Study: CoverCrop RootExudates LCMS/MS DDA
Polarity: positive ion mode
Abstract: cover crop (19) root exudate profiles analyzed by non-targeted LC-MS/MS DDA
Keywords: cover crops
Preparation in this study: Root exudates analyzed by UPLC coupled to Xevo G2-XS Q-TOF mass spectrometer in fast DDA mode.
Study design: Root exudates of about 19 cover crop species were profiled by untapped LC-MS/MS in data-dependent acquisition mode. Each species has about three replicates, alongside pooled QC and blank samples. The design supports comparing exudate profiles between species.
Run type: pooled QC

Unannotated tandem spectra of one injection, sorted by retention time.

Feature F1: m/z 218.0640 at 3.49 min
	(77.0121, 250)
	(86.0597, 434)
	(98.0972, 98)
	(104.0194, 310)
	(114.0378, 350)
	(115.0572, 204)
	(118.0312, 268)
	(118.0363, 104)
	(119.0850, 126)
	(121.0923, 96)
	(127.0550, 146)
	(130.0324, 999)
	(130.0438, 259)
	(130.0685, 116)
	(131.0353, 121)
	(142.0656, 260)
	(143.0727, 541)
	(144.0786, 242)
	(144.0874, 258)
	(146.0927, 381)
	(147.0557, 121)
	(154.0668, 202)
	(159.0629, 176)
	(159.0891, 103)
	(160.0932, 179)
	(160.1109, 513)
	(160.1192, 241)
	(161.1220, 245)
	(172.1118, 205)
	(174.0831, 105)
	(174.0927, 165)
	(175.0452, 108)
	(177.1081, 126)
	(188.1029, 151)
	(200.1520, 161)
	(201.1449, 118)

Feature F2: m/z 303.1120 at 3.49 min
	(96.0547, 433)
	(98.1025, 500)
	(112.1110, 655)
	(119.0183, 599)
	(130.0537, 466)
	(132.0920, 522)
	(138.0804, 388)
	(144.0811, 999)
	(144.0880, 366)
	(145.0644, 444)
	(148.1174, 599)
	(155.0421, 655)
	(160.0338, 455)
	(162.0176, 433)
	(172.1118, 854)
	(173.0744, 877)
	(173.0830, 820)
	(175.0326, 466)
	(175.0921, 622)
	(175.1311, 399)
	(176.0716, 566)
	(186.0988, 367)
	(188.1398, 455)
	(200.1115, 422)
	(203.1416, 366)
	(206.1283, 588)
	(216.1521, 555)
	(222.0795, 610)
	(222.1207, 810)
	(231.2279, 433)
	(239.1523, 433)
	(242.1424, 399)
	(243.1539, 544)
	(244.1371, 522)
	(286.1721, 766)
	(286.1874, 491)

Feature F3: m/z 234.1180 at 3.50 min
	(55.0545, 38)
	(80.0016, 38)
	(84.0618, 36)
	(86.0996, 74)
	(106.0637, 95)
	(106.0698, 113)
	(107.0489, 128)
	(108.0540, 82)
	(111.0550, 38)
	(116.0462, 81)
	(120.0803, 45)
	(121.0715, 35)
	(122.1047, 54)
	(133.0659, 45)
	(134.0602, 999)
	(135.0407, 86)
	(135.0623, 38)
	(135.0788, 50)
	(136.0730, 313)
	(136.0820, 176)
	(137.0430, 40)
	(146.0938, 41)
	(146.1017, 39)
	(152.0660, 82)
	(153.0691, 48)
	(160.1091, 103)
	(160.1181, 107)
	(161.1071, 58)
	(161.1149, 43)
	(164.1134, 48)
	(174.1257, 71)
	(188.1431, 60)
	(189.0556, 57)
	(189.1443, 67)
	(206.1558, 88)
	(207.0664, 40)

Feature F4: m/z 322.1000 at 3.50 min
	(70.0648, 77)
	(79.0579, 85)
	(93.0529, 64)
	(96.0841, 74)
	(103.0547, 135)
	(108.0843, 93)
	(110.0702, 209)
	(114.0560, 999)
	(115.0605, 126)
	(117.0023, 72)
	(120.0806, 85)
	(121.0637, 101)
	(128.0737, 78)
	(129.1004, 83)
	(130.0668, 101)
	(131.0493, 201)
	(131.0899, 80)
	(132.0721, 89)
	(134.1004, 66)
	(136.0766, 212)
	(146.0924, 64)
	(151.9196, 68)
	(156.0750, 124)
	(160.0846, 74)
	(162.0939, 108)
	(167.0866, 102)
	(174.0735, 90)
	(179.0780, 77)
	(180.1114, 68)
	(192.1230, 112)
	(209.0515, 68)
	(220.1394, 69)
	(229.0904, 99)
	(240.1459, 72)
	(304.1898, 97)
	(305.0444, 79)

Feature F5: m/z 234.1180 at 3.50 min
	(55.0562, 30)
	(77.0383, 36)
	(79.0608, 66)
	(80.0674, 63)
	(86.0980, 55)
	(86.1035, 57)
	(91.0563, 34)
	(106.0635, 66)
	(106.0685, 124)
	(107.0509, 285)
	(108.0551, 51)
	(116.0505, 333)
	(120.0782, 47)
	(123.0769, 40)
	(127.0605, 65)
	(129.0520, 36)
	(133.0924, 68)
	(134.0601, 999)
	(134.0999, 62)
	(135.0426, 59)
	(135.0531, 35)
	(135.0634, 68)
	(136.0771, 220)
	(147.1273, 32)
	(152.0714, 286)
	(155.0679, 49)
	(160.0847, 38)
	(174.1258, 42)
	(176.1100, 51)
	(177.1125, 33)
	(178.0808, 59)
	(189.0641, 41)
	(189.1551, 45)
	(193.1057, 33)
	(194.0227, 44)
	(205.0849, 32)

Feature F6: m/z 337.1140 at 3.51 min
	(91.0549, 109)
	(92.0132, 124)
	(95.0875, 421)
	(112.0405, 234)
	(112.1063, 127)
	(112.1146, 127)
	(113.0349, 187)
	(113.0414, 127)
	(116.0173, 581)
	(117.0320, 100)
	(123.0804, 234)
	(124.1083, 222)
	(127.0529, 147)
	(127.0612, 155)
	(129.0714, 109)
	(130.0506, 577)
	(131.0474, 869)
	(131.0554, 145)
	(145.0621, 145)
	(153.0798, 115)
	(155.0549, 160)
	(158.0383, 115)
	(160.0140, 115)
	(162.0257, 549)
	(170.1003, 999)
	(171.0848, 138)
	(177.0309, 858)
	(177.0406, 596)
	(178.0233, 162)
	(198.0915, 430)
	(198.1007, 160)
	(199.0844, 100)
	(273.1266, 401)
	(295.8582, 100)
	(301.1287, 165)
	(320.1918, 114)

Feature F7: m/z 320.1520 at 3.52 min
	(91.0575, 160)
	(104.1139, 156)
	(106.0672, 253)
	(110.0956, 199)
	(110.1008, 109)
	(114.0663, 206)
	(118.0631, 161)
	(121.0889, 489)
	(122.0989, 107)
	(135.0718, 393)
	(136.0754, 211)
	(136.1161, 141)
	(138.0891, 280)
	(138.0999, 296)
	(140.0220, 144)
	(146.0976, 172)
	(151.0387, 128)
	(154.0863, 139)
	(158.0935, 119)
	(159.0992, 130)
	(174.1304, 141)
	(181.0966, 107)
	(186.0993, 132)
	(187.1002, 170)
	(187.1135, 124)
	(203.1722, 244)
	(230.1296, 122)
	(238.0910, 152)
	(238.1088, 999)
	(238.1230, 316)
	(238.1405, 137)
	(260.1622, 120)
	(260.1976, 113)
	(275.0733, 114)
	(303.1546, 213)
	(320.1502, 124)

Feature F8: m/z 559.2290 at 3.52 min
	(110.0722, 135)
	(120.0735, 143)
	(136.0744, 95)
	(146.0583, 93)
	(148.0770, 183)
	(172.1107, 109)
	(188.0799, 257)
	(201.1025, 173)
	(202.1232, 88)
	(203.0888, 93)
	(212.1012, 123)
	(212.1192, 192)
	(213.1627, 88)
	(227.1906, 97)
	(230.1084, 161)
	(230.1211, 999)
	(231.1231, 319)
	(242.1187, 150)
	(256.0407, 135)
	(260.1288, 128)
	(269.0980, 93)
	(311.1472, 105)
	(334.2030, 164)
	(352.6743, 214)
	(356.2404, 90)
	(362.1645, 100)
	(379.1924, 435)
	(379.2360, 126)
	(425.2394, 143)
	(440.1674, 105)
	(461.1715, 176)
	(499.0446, 105)
	(499.1952, 93)
	(541.2393, 116)
	(542.2559, 126)
	(545.2706, 88)

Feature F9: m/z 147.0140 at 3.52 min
	(63.0278, 104)
	(65.0406, 121)
	(70.0044, 70)
	(74.0153, 56)
	(75.0192, 56)
	(77.0355, 56)
	(78.0480, 84)
	(81.0556, 59)
	(81.0612, 82)
	(91.0485, 200)
	(91.0558, 999)
	(101.0416, 236)
	(102.0496, 70)
	(103.0557, 59)
	(104.0558, 51)
	(104.0676, 115)
	(105.0446, 56)
	(105.0511, 118)
	(105.9825, 62)
	(107.0545, 205)
	(115.0547, 54)
	(117.0530, 59)
	(117.0704, 79)
	(119.0568, 141)
	(119.0884, 56)
	(129.0385, 62)
	(129.0565, 84)
	(130.0318, 56)
	(130.0626, 54)
	(130.0693, 270)
	(131.0569, 51)
	(132.0545, 70)
	(133.0581, 68)
	(145.0757, 56)

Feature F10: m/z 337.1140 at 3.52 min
	(85.0114, 77)
	(92.0186, 144)
	(93.0707, 169)
	(95.0854, 600)
	(105.0794, 82)
	(107.0890, 76)
	(112.1121, 283)
	(113.0357, 214)
	(116.0177, 342)
	(116.0259, 180)
	(123.0798, 74)
	(127.0583, 392)
	(130.0499, 561)
	(131.0440, 437)
	(131.0495, 244)
	(136.0746, 72)
	(136.1112, 154)
	(144.0098, 97)
	(145.0659, 93)
	(155.0524, 149)
	(160.0073, 375)
	(162.0238, 287)
	(170.0998, 603)
	(170.1169, 349)
	(170.1262, 130)
	(171.0808, 75)
	(174.1225, 80)
	(177.0333, 999)
	(178.0169, 114)
	(178.0384, 80)
	(181.0795, 159)
	(198.0954, 276)
	(256.1015, 140)
	(273.1264, 416)
	(277.1183, 82)
	(320.1807, 80)

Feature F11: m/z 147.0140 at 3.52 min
	(77.0331, 59)
	(77.0373, 249)
	(79.0544, 61)
	(91.0551, 999)
	(103.0605, 100)
	(104.0467, 47)
	(104.0528, 79)
	(104.0583, 56)
	(104.0655, 88)
	(105.0544, 44)
	(106.0620, 83)
	(106.0690, 66)
	(107.0504, 56)
	(117.0604, 91)
	(117.0740, 54)
	(118.0453, 51)
	(119.0470, 59)
	(119.0715, 49)
	(119.0880, 51)
	(119.0933, 76)
	(121.0300, 76)
	(121.0911, 81)
	(128.0358, 44)
	(129.0692, 113)
	(130.0669, 115)
	(131.0638, 86)
	(132.0632, 66)
	(132.0840, 47)

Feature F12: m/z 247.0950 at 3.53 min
	(85.0285, 150)
	(91.0602, 144)
	(104.1076, 299)
	(109.0633, 255)
	(113.0260, 999)
	(118.0733, 127)
	(121.0895, 150)
	(123.0903, 102)
	(129.0796, 159)
	(130.0315, 157)
	(132.0711, 115)
	(132.0893, 153)
	(133.1094, 136)
	(135.0867, 207)
	(145.0772, 158)
	(146.1030, 156)
	(148.0375, 155)
	(156.0831, 136)
	(158.0841, 96)
	(160.1088, 120)
	(166.0820, 456)
	(166.0930, 113)
	(172.1101, 151)
	(172.1315, 111)
	(173.0918, 330)
	(173.1223, 98)
	(174.0928, 136)
	(174.1267, 190)
	(177.0848, 111)
	(186.1284, 211)
	(188.1437, 357)
	(198.0925, 203)
	(212.1461, 100)
	(215.1316, 130)
	(229.1359, 221)
	(230.1521, 286)

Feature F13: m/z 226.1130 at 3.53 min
	(67.0525, 29)
	(73.0699, 34)
	(77.0406, 28)
	(96.0900, 44)
	(99.9706, 27)
	(105.0727, 30)
	(110.0608, 34)
	(120.0906, 36)
	(124.0769, 134)
	(138.1215, 22)
	(151.1216, 41)
	(152.0707, 679)
	(152.0791, 272)
	(153.0736, 126)
	(153.0823, 214)
	(154.0678, 27)
	(154.0873, 151)
	(154.0971, 34)
	(164.0692, 127)
	(164.0818, 43)
	(166.0865, 64)
	(166.1228, 21)
	(171.0455, 30)
	(178.0879, 124)
	(179.0928, 22)
	(208.1343, 999)
	(208.1789, 31)
	(209.1053, 30)
	(209.1475, 23)

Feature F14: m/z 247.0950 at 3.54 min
	(77.0406, 82)
	(85.0250, 196)
	(85.0300, 328)
	(86.0965, 79)
	(91.0620, 91)
	(98.1063, 141)
	(105.0687, 102)
	(109.0705, 84)
	(113.0224, 999)
	(120.0852, 89)
	(123.1094, 82)
	(130.0646, 84)
	(131.0776, 81)
	(132.0688, 82)
	(132.9570, 139)
	(136.0932, 102)
	(143.0926, 102)
	(146.1008, 91)
	(148.0322, 92)
	(158.0771, 225)
	(159.0946, 80)
	(160.1114, 207)
	(166.0615, 80)
	(166.0875, 473)
	(172.1118, 474)
	(174.0947, 125)
	(174.1422, 132)
	(185.1096, 93)
	(186.1253, 198)
	(188.1432, 193)
	(201.1422, 152)
	(202.1600, 98)
	(202.1703, 118)
	(212.1446, 247)
	(230.1522, 249)
	(230.1641, 90)

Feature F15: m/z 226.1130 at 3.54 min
	(73.0621, 23)
	(74.0701, 29)
	(96.0836, 33)
	(105.0705, 23)
	(107.0888, 22)
	(109.0729, 55)
	(115.0633, 25)
	(117.0754, 40)
	(120.0880, 42)
	(124.0759, 115)
	(125.0788, 82)
	(125.0847, 26)
	(131.0851, 24)
	(149.0628, 51)
	(152.0719, 859)
	(153.0755, 211)
	(153.0835, 88)
	(154.0877, 335)
	(155.0575, 26)
	(155.0894, 21)
	(156.0652, 20)
	(157.0752, 34)
	(164.0708, 270)
	(166.0875, 38)
	(167.0684, 59)
	(178.0824, 72)
	(178.0927, 217)
	(183.1151, 22)
	(190.1340, 26)
	(206.1271, 22)
	(208.1346, 999)
	(209.1346, 70)
	(209.1459, 63)

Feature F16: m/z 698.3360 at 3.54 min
	(138.0870, 41)
	(177.0990, 77)
	(204.1144, 43)
	(224.1391, 53)
	(233.0812, 73)
	(265.1142, 40)
	(273.1167, 40)
	(274.1562, 47)
	(284.1249, 51)
	(326.0644, 47)
	(329.1790, 40)
	(335.0686, 44)
	(346.2427, 50)
	(384.1988, 54)
	(386.1817, 91)
	(388.1597, 47)
	(400.2207, 47)
	(424.0269, 47)
	(457.2336, 167)
	(457.2590, 174)
	(483.3194, 47)
	(524.3019, 70)
	(527.0297, 47)
	(529.7841, 40)
	(595.1315, 47)
	(598.9963, 47)
	(635.3149, 46)
	(638.2707, 51)
	(638.3156, 999)
	(638.3372, 289)
	(638.3680, 81)
	(639.3290, 163)
	(644.3239, 47)
	(655.3124, 70)
	(681.3484, 58)
	(698.3298, 133)

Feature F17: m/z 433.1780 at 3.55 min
	(86.0970, 237)
	(113.0824, 180)
	(116.0688, 147)
	(143.0853, 190)
	(154.0738, 164)
	(167.1023, 130)
	(169.1337, 164)
	(173.0903, 124)
	(173.1274, 210)
	(174.1528, 337)
	(175.1542, 190)
	(178.1498, 154)
	(189.0784, 127)
	(189.1277, 144)
	(192.1620, 127)
	(197.1057, 190)
	(201.1246, 174)
	(208.1574, 145)
	(226.1137, 130)
	(227.1336, 150)
	(254.0801, 241)
	(257.1326, 240)
	(257.1431, 230)
	(270.1151, 130)
	(280.1607, 177)
	(292.1659, 124)
	(317.1855, 204)
	(320.1501, 248)
	(345.0475, 174)
	(360.2189, 167)
	(374.2013, 210)
	(387.1694, 144)
	(388.2252, 134)
	(416.1739, 294)
	(416.2280, 134)
	(433.1739, 999)

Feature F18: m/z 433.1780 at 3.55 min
	(72.0830, 329)
	(86.1044, 258)
	(110.0609, 318)
	(110.0985, 197)
	(112.0775, 290)
	(135.0801, 252)
	(137.0850, 548)
	(144.0844, 230)
	(156.0757, 411)
	(156.1445, 263)
	(166.0866, 263)
	(178.1719, 296)
	(185.0932, 225)
	(193.1276, 234)
	(195.1021, 230)
	(207.1072, 225)
	(214.1220, 214)
	(215.1518, 285)
	(218.1614, 181)
	(221.0755, 329)
	(224.0742, 186)
	(236.1363, 296)
	(236.1492, 214)
	(257.1371, 208)
	(297.0926, 225)
	(303.1301, 296)
	(311.0850, 236)
	(322.1644, 197)
	(323.1737, 186)
	(335.1582, 214)
	(350.1361, 203)
	(362.2021, 208)
	(363.1901, 219)
	(397.1368, 285)
	(417.2620, 219)
	(433.1770, 999)

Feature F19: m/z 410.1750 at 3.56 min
	(70.0292, 372)
	(98.0974, 568)
	(98.1041, 649)
	(103.0303, 323)
	(106.0529, 343)
	(111.0864, 333)
	(112.1109, 625)
	(112.1170, 384)
	(119.0920, 578)
	(120.0774, 379)
	(120.0838, 745)
	(123.0526, 402)
	(124.1159, 460)
	(131.0744, 343)
	(136.0733, 411)
	(143.0790, 431)
	(144.0907, 343)
	(148.0488, 382)
	(149.0290, 392)
	(207.0688, 411)
	(212.1366, 353)
	(215.1111, 450)
	(218.1438, 313)
	(243.1213, 705)
	(245.1094, 402)
	(261.1790, 832)
	(264.0566, 480)
	(267.1666, 402)
	(269.1339, 411)
	(295.1577, 519)
	(299.1808, 450)
	(309.1764, 480)
	(320.1588, 402)
	(370.1377, 372)
	(392.0511, 686)
	(392.2010, 999)

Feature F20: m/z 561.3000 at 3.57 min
	(84.0429, 141)
	(123.0853, 133)
	(132.8320, 144)
	(141.0683, 190)
	(171.0855, 177)
	(174.0709, 125)
	(187.1068, 131)
	(187.1471, 999)
	(188.1042, 283)
	(199.0905, 120)
	(207.0795, 136)
	(215.1359, 194)
	(215.1475, 437)
	(216.0966, 742)
	(216.1084, 847)
	(217.1037, 212)
	(223.1630, 122)
	(246.1513, 348)
	(283.1543, 125)
	(298.0979, 141)
	(315.0572, 160)
	(329.1834, 283)
	(340.2594, 169)
	(347.1923, 414)
	(348.1945, 152)
	(359.1736, 128)
	(367.1971, 188)
	(372.1861, 155)
	(425.2550, 218)
	(430.2436, 141)
	(431.2139, 256)
	(454.1233, 171)
	(473.1096, 120)
	(479.5798, 136)
	(500.2385, 127)
	(561.2963, 439)

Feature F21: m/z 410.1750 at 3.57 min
	(84.0921, 452)
	(103.0518, 312)
	(112.1120, 608)
	(114.0656, 304)
	(120.0779, 327)
	(138.0563, 429)
	(139.0551, 499)
	(143.0843, 382)
	(145.0822, 296)
	(150.0968, 421)
	(155.0830, 312)
	(162.0982, 483)
	(163.0724, 327)
	(165.0569, 374)
	(166.1351, 405)
	(175.0744, 280)
	(184.1043, 999)
	(200.1438, 444)
	(207.0586, 351)
	(215.1117, 444)
	(217.1100, 327)
	(232.1374, 319)
	(239.1244, 351)
	(248.0960, 475)
	(282.1615, 514)
	(297.0842, 390)
	(299.0937, 358)
	(309.1820, 499)
	(336.1560, 472)
	(349.2021, 818)
	(350.1615, 296)
	(351.1437, 296)
	(375.6586, 499)
	(376.2249, 382)
	(392.1791, 491)
	(392.2282, 297)

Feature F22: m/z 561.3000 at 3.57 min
	(86.0940, 233)
	(87.1037, 178)
	(110.0766, 178)
	(141.0989, 118)
	(187.1442, 999)
	(212.0998, 126)
	(215.1416, 679)
	(216.0935, 295)
	(216.1030, 819)
	(229.1281, 121)
	(232.1266, 118)
	(246.1512, 115)
	(270.1900, 327)
	(284.1572, 192)
	(284.1688, 303)
	(288.2066, 198)
	(300.1062, 144)
	(301.1619, 129)
	(302.1783, 129)
	(313.0881, 201)
	(330.1609, 175)
	(344.2016, 181)
	(347.1923, 433)
	(348.6631, 198)
	(352.2056, 227)
	(368.2183, 190)
	(399.2476, 172)
	(403.2539, 152)
	(409.2744, 264)
	(413.1999, 198)
	(420.1949, 121)
	(460.2940, 152)
	(483.2408, 118)
	(499.6595, 212)
	(500.4844, 178)
	(501.2885, 118)

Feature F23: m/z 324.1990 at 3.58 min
	(93.0701, 158)
	(100.1135, 79)
	(107.0502, 102)
	(107.0862, 116)
	(110.0714, 110)
	(115.0564, 77)
	(116.0786, 92)
	(121.1076, 145)
	(123.0766, 99)
	(123.0825, 98)
	(124.1096, 118)
	(126.0731, 169)
	(127.0556, 589)
	(134.0619, 111)
	(140.1391, 140)
	(140.1501, 128)
	(145.1085, 118)
	(149.0992, 77)
	(153.0952, 154)
	(155.0107, 105)
	(162.1154, 84)
	(180.1116, 84)
	(180.1766, 206)
	(208.1443, 180)
	(211.0773, 98)
	(222.1827, 94)
	(225.8866, 131)
	(244.0725, 94)
	(262.2136, 121)
	(262.2220, 85)
	(265.1387, 175)
	(277.1843, 79)
	(279.0843, 105)
	(306.2058, 182)
	(306.2292, 999)
	(307.2321, 364)

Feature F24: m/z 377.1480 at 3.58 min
	(77.0433, 516)
	(100.0500, 516)
	(102.0580, 629)
	(113.0641, 662)
	(113.0788, 550)
	(116.0674, 550)
	(135.0841, 595)
	(151.0769, 629)
	(152.1154, 977)
	(160.1240, 673)
	(165.0594, 629)
	(171.0849, 471)
	(175.0705, 499)
	(175.0772, 709)
	(175.0856, 571)
	(175.1133, 494)
	(182.0822, 505)
	(186.1346, 741)
	(192.1515, 505)
	(192.1624, 595)
	(200.1161, 626)
	(206.0907, 595)
	(208.1051, 718)
	(215.1135, 483)
	(220.1856, 778)
	(242.1200, 595)
	(245.0511, 673)
	(247.1595, 999)
	(248.1315, 539)
	(284.1255, 528)
	(316.1123, 561)
	(318.2326, 594)
	(319.1496, 516)
	(326.0869, 618)
	(371.1530, 606)
	(377.1479, 584)

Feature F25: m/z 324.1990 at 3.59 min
	(56.0553, 85)
	(58.0661, 79)
	(98.0952, 109)
	(99.1091, 78)
	(100.1186, 77)
	(107.0911, 120)
	(108.0915, 103)
	(109.0819, 115)
	(121.0980, 107)
	(122.0989, 82)
	(123.0774, 280)
	(123.0894, 99)
	(126.0740, 96)
	(127.0590, 628)
	(128.0697, 156)
	(135.0803, 72)
	(140.1448, 73)
	(147.0818, 109)
	(162.0944, 79)
	(164.1140, 82)
	(179.1305, 106)
	(179.1511, 72)
	(180.1739, 340)
	(190.0217, 118)
	(208.1605, 216)
	(222.1367, 109)
	(223.1926, 146)
	(248.2009, 85)
	(254.1428, 78)
	(262.2200, 150)
	(262.2307, 73)
	(288.1990, 103)
	(306.1710, 77)
	(306.2238, 999)
	(306.2404, 229)
	(308.2843, 79)

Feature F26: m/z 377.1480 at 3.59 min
	(77.0398, 410)
	(83.0915, 358)
	(100.1125, 358)
	(109.0730, 380)
	(109.1029, 350)
	(112.1123, 321)
	(113.0577, 468)
	(135.0766, 514)
	(135.0836, 529)
	(136.0795, 649)
	(137.0859, 350)
	(170.0748, 298)
	(174.1531, 321)
	(175.0692, 456)
	(201.0824, 365)
	(222.1115, 433)
	(222.1606, 328)
	(228.0704, 306)
	(230.1336, 492)
	(231.1381, 418)
	(232.1098, 999)
	(236.1474, 619)
	(236.1628, 433)
	(245.0941, 298)
	(250.2125, 694)
	(253.1741, 403)
	(259.0876, 350)
	(278.0364, 365)
	(288.0626, 373)
	(289.1318, 306)
	(296.1577, 313)
	(305.1502, 313)
	(318.1832, 425)
	(320.1630, 328)
	(331.1823, 559)
	(359.1731, 392)

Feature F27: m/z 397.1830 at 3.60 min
	(81.0745, 57)
	(96.0901, 32)
	(111.0680, 36)
	(134.0617, 999)
	(134.1085, 35)
	(135.0420, 51)
	(135.0507, 38)
	(135.0848, 45)
	(136.0583, 60)
	(152.0716, 447)
	(161.0945, 36)
	(167.2027, 34)
	(169.0998, 35)
	(173.1318, 47)
	(179.1306, 49)
	(186.1021, 42)
	(189.0899, 42)
	(193.0941, 46)
	(211.1063, 35)
	(216.1380, 87)
	(232.1564, 40)
	(234.1522, 353)
	(234.1674, 46)
	(235.1603, 82)
	(243.0922, 34)
	(254.0486, 33)
	(264.1686, 39)
	(266.1704, 69)
	(269.1545, 35)
	(279.1353, 37)
	(280.0974, 33)
	(317.1917, 33)
	(320.1642, 39)
	(364.1729, 53)
	(380.1601, 50)
	(380.2451, 46)

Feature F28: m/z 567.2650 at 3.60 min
	(84.0440, 238)
	(127.1103, 289)
	(135.0809, 256)
	(153.0675, 214)
	(159.0703, 258)
	(159.0820, 287)
	(186.0932, 295)
	(187.0704, 871)
	(187.0976, 205)
	(189.0777, 232)
	(199.0775, 279)
	(211.0880, 265)
	(229.1295, 321)
	(257.1230, 999)
	(258.1058, 853)
	(258.1183, 401)
	(265.0878, 200)
	(283.1412, 265)
	(315.1276, 203)
	(322.1979, 410)
	(352.1850, 289)
	(365.0414, 261)
	(366.1463, 270)
	(369.1358, 261)
	(401.2280, 470)
	(401.7319, 331)
	(405.2098, 270)
	(435.1709, 205)
	(436.2365, 433)
	(460.5302, 242)
	(462.2568, 242)
	(476.2404, 312)
	(491.2706, 219)
	(507.2654, 832)
	(514.2381, 219)
	(550.2458, 238)

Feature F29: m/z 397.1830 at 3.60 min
	(84.0805, 257)
	(84.0861, 173)
	(95.0518, 169)
	(107.0881, 122)
	(111.1192, 202)
	(112.0756, 132)
	(112.1169, 165)
	(118.0689, 371)
	(120.0803, 146)
	(134.0608, 999)
	(152.0703, 976)
	(155.1241, 301)
	(162.0903, 149)
	(164.1538, 132)
	(196.0978, 222)
	(207.0685, 218)
	(212.0944, 119)
	(216.1364, 119)
	(217.0849, 119)
	(228.1637, 116)
	(234.1458, 592)
	(241.1931, 129)
	(253.0842, 164)
	(258.1860, 132)
	(261.1618, 132)
	(298.1834, 152)
	(305.1406, 192)
	(311.0955, 126)
	(316.1853, 202)
	(353.1617, 142)
	(354.1553, 182)
	(361.2541, 119)
	(379.2018, 132)
	(381.1741, 116)
	(389.1573, 202)
	(397.1869, 225)

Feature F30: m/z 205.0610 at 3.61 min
	(56.0508, 89)
	(91.0524, 157)
	(91.0580, 110)
	(93.0653, 91)
	(102.0875, 80)
	(103.0561, 694)
	(104.0523, 132)
	(105.0320, 138)
	(105.0660, 81)
	(115.0549, 197)
	(115.0642, 145)
	(117.0623, 76)
	(118.0643, 324)
	(118.0733, 78)
	(120.0817, 663)
	(121.0887, 150)
	(124.9944, 110)
	(130.0653, 81)
	(131.0663, 131)
	(131.0839, 145)
	(132.0452, 89)
	(132.0538, 152)
	(144.1045, 110)
	(145.0158, 397)
	(145.0964, 109)
	(146.0540, 83)
	(148.1087, 76)
	(158.0970, 185)
	(159.1046, 999)
	(160.1137, 967)
	(173.1240, 277)
	(174.0912, 78)
	(188.1065, 76)
	(188.1459, 578)
	(189.0459, 80)
	(189.1152, 89)
